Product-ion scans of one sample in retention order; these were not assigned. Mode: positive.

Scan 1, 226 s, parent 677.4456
m/e	Rel. Int.
95.088	0.13
97.104	0.17
107.085	0.15
123.081	0.17
130.051	0.32
147.079	0.29
147.116	0.13
157.101	0.15
185.087	0.13
193.203	0.10
196.134	0.12
213.134	0.12
218.111	0.17
232.063	0.10
232.130	1.00
233.225	0.12
246.145	0.22
275.243	0.17
291.271	0.19
292.254	0.10
301.255	0.40
302.264	0.12
319.262	0.15
320.280	0.11
329.297	0.12
336.180	0.23
339.286	0.19
352.179	0.18
357.278	0.35
358.285	0.10
375.289	0.21
418.335	0.25
419.338	0.33
432.303	0.11
566.342	0.10
659.441	0.28

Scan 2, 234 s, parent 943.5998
m/e	Rel. Int.
123.115	0.05
202.084	0.07
228.100	0.04
230.079	0.08
248.090	0.18
256.096	0.04
274.105	0.51
275.110	0.09
314.137	0.08
316.153	0.08
342.168	0.07
454.292	0.53
455.296	0.14
472.303	1.00
473.306	0.27

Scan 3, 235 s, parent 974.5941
m/e	Rel. Int.
95.085	0.08
109.102	0.04
202.079	0.04
216.065	0.05
218.078	0.16
220.107	0.06
228.098	0.10
230.080	0.10
231.082	0.09
238.873	0.06
246.112	0.08
248.055	0.09
248.091	0.12
256.099	0.28
257.096	0.11
258.117	0.04
274.106	0.36
275.111	0.04
276.126	0.05
292.114	0.16
296.130	0.07
298.147	0.08
310.182	0.04
316.138	0.05
324.156	0.05
342.174	0.07
436.287	0.15
454.293	0.39
455.295	0.12
472.300	0.49
473.261	0.04
473.306	0.20
483.289	0.06
490.314	1.00
491.311	0.30
943.643	0.07

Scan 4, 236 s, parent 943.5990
m/e	Rel. Int.
70.062	0.04
95.087	0.07
123.114	0.08
149.134	0.04
202.084	0.09
228.102	0.09
229.059	0.05
230.077	0.16
236.086	0.06
244.087	0.04
248.088	0.55
256.094	0.20
259.112	0.05
262.102	0.11
274.073	0.10
274.105	1.00
275.105	0.09
286.147	0.05
300.118	0.08
306.065	0.04
315.128	0.05
316.154	0.06
318.162	0.06
330.176	0.05
342.168	0.21
356.183	0.07
358.196	0.06
359.185	0.06
360.210	0.04
454.292	0.81
455.294	0.16
468.221	0.04
471.565	0.05
472.303	0.93
473.308	0.19
474.304	0.17

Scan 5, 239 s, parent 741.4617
m/e	Rel. Int.
83.085	0.04
95.084	0.07
107.080	0.04
121.063	0.06
121.100	0.03
131.028	0.04
133.099	0.03
148.058	0.11
155.079	0.16
159.117	0.04
164.068	0.08
176.053	0.10
194.064	0.26
235.201	0.06
261.104	0.05
279.116	0.57
303.266	1.00
304.267	0.20
348.137	0.07
359.292	0.25
428.314	0.14
483.358	0.05
513.364	0.08
514.362	0.04
688.403	0.15
706.419	0.39
707.424	0.10

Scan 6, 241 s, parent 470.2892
m/e	Rel. Int.
105.031	0.10
105.072	0.14
107.085	0.09
121.096	0.18
123.127	0.14
132.069	0.12
135.043	0.12
176.083	0.13
188.103	0.10
202.085	0.60
207.065	0.12
216.087	0.10
219.209	0.11
224.062	0.10
228.071	0.30
228.103	0.18
230.075	0.23
233.066	0.18
246.073	0.86
247.078	0.10
256.096	0.10
256.779	0.10
260.088	0.28
267.119	0.17
272.090	1.00
274.107	0.44
290.099	0.10
312.123	0.15
314.121	0.19
327.143	0.11
342.170	0.10
452.285	0.25
452.338	0.18
454.235	0.11
454.282	0.09
470.293	0.83

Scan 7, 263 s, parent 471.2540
m/e	Rel. Int.
78.952	0.08
79.020	1.00
81.069	0.08
85.102	0.08
95.088	0.05
98.983	0.06
100.987	0.05
116.990	0.07
131.068	0.05
155.010	0.45
180.106	0.06
188.108	0.06
197.114	0.05
227.081	0.04
237.221	0.06
239.236	0.23
240.246	0.06
274.121	0.12
317.186	0.06
318.125	0.04
322.173	0.05
393.239	0.22
394.234	0.05
436.296	0.04

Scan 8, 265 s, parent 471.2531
m/e	Rel. Int.
79.020	1.00
98.985	0.04
155.011	0.18
239.240	0.06
274.112	0.04
393.242	0.10
415.499	0.04

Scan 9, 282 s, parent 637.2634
m/e	Rel. Int.
431.221	0.02
433.238	0.02
446.245	0.02
459.227	0.03
473.223	0.02
476.221	0.03
491.247	0.39
492.254	0.12
493.243	0.03
501.237	0.03
505.258	0.07
506.268	0.03
519.234	0.04
535.228	0.06
536.233	0.04
537.228	0.02
545.225	0.02
550.258	0.62
551.260	0.19
563.229	0.05
564.233	0.04
637.269	1.00

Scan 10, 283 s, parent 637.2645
m/e	Rel. Int.
86.094	0.06
95.085	0.03
180.103	0.03
445.194	0.04
460.248	0.03
473.236	0.06
475.216	0.13
477.232	0.04
490.240	0.08
491.250	0.60
492.255	0.16
493.246	0.05
501.223	0.09
502.205	0.03
503.219	0.03
504.244	0.04
504.489	0.04
505.261	0.05
516.137	0.03
517.235	0.07
518.221	0.03
521.222	0.04
535.230	0.11
536.244	0.03
544.209	0.04
545.216	0.06
550.258	0.92
551.270	0.20
563.235	0.11
565.283	0.03
577.281	0.04
578.287	0.06
605.242	0.05
620.361	0.07
637.271	1.00

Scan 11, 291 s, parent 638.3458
m/e	Rel. Int.
166.088	0.01
186.149	0.01
196.131	0.01
214.148	0.01
501.236	0.01
509.187	0.01
510.181	0.01
511.187	0.01
535.232	0.01
538.207	0.01
548.256	0.01
549.253	0.01
553.246	0.04
553.304	0.01
554.251	0.02
563.257	0.01
564.283	0.01
565.237	0.01
566.238	0.01
578.289	0.01
579.296	0.02
580.269	0.03
581.281	0.06
582.263	0.01
594.295	0.01
595.296	0.07
596.245	0.01
596.300	0.15
597.306	0.05
598.322	0.01
605.316	0.01
608.317	0.01
623.332	0.03
624.333	0.02
625.328	0.01
638.349	1.00

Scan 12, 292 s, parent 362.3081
m/e	Rel. Int.
79.020	0.36
80.024	0.04
88.071	0.07
102.090	0.04
152.954	0.03
185.952	0.12
245.033	0.06
252.881	0.04
284.294	1.00
285.296	0.22
298.882	0.08

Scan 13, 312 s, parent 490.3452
m/e	Rel. Int.
147.118	0.04
173.033	0.10
249.066	0.76
305.129	0.67
306.130	0.05
361.193	1.00
362.194	0.17
417.202	0.04
417.256	0.42
473.318	0.54
474.330	0.16

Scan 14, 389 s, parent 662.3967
m/e	Rel. Int.
86.095	0.01
123.040	0.01
136.059	0.02
168.139	0.01
176.103	0.01
196.098	0.01
196.131	0.03
197.131	0.01
218.114	0.06
219.116	0.01
236.123	0.03
254.133	0.01
336.174	0.16
337.172	0.02
338.194	0.01
349.215	0.01
354.188	0.01
449.254	0.01
450.265	0.01
494.563	0.01
549.309	0.06
550.320	0.02
618.416	0.01
662.393	1.00

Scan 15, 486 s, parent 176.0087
m/e	Rel. Int.
72.991	0.05
76.998	0.27
86.003	0.41
86.994	0.20
95.009	1.00
96.001	0.05
97.006	0.05
97.998	0.04
104.014	0.54
107.001	0.13
107.048	0.04
108.998	0.06
116.005	0.34
116.995	0.05
125.013	0.21
134.969	0.04
146.007	0.11

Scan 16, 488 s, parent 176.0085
m/e	Rel. Int.
69.988	0.04
76.997	0.05
77.988	0.04
79.023	0.05
86.003	0.61
86.994	0.11
87.093	0.04
95.010	1.00
95.044	0.04
95.996	0.05
97.001	0.06
97.996	0.05
104.014	0.33
107.002	0.05
109.991	0.07
116.006	0.28
120.964	0.04
125.011	0.09
137.002	0.04
146.015	0.09
155.944	0.05

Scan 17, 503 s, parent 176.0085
m/e	Rel. Int.
76.995	0.04
77.988	0.12
86.002	0.24
86.092	0.09
86.993	0.05
95.009	1.00
95.043	0.04
95.998	0.05
96.015	0.07
100.075	0.04
102.953	0.06
104.012	0.22
107.002	0.07
116.005	0.33
117.910	0.04
119.921	0.05
125.012	0.06
137.105	0.07
146.006	0.23
154.968	0.05
156.984	0.05

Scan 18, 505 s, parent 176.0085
m/e	Rel. Int.
76.997	0.17
77.989	0.03
86.005	0.29
86.992	0.04
87.013	0.04
95.009	1.00
95.112	0.03
96.002	0.21
100.020	0.06
104.015	0.12
107.000	0.07
116.006	0.28
118.002	0.04
125.015	0.07

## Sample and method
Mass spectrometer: Maxis II HD Bruker q-TOF
Run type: standard
Dataset: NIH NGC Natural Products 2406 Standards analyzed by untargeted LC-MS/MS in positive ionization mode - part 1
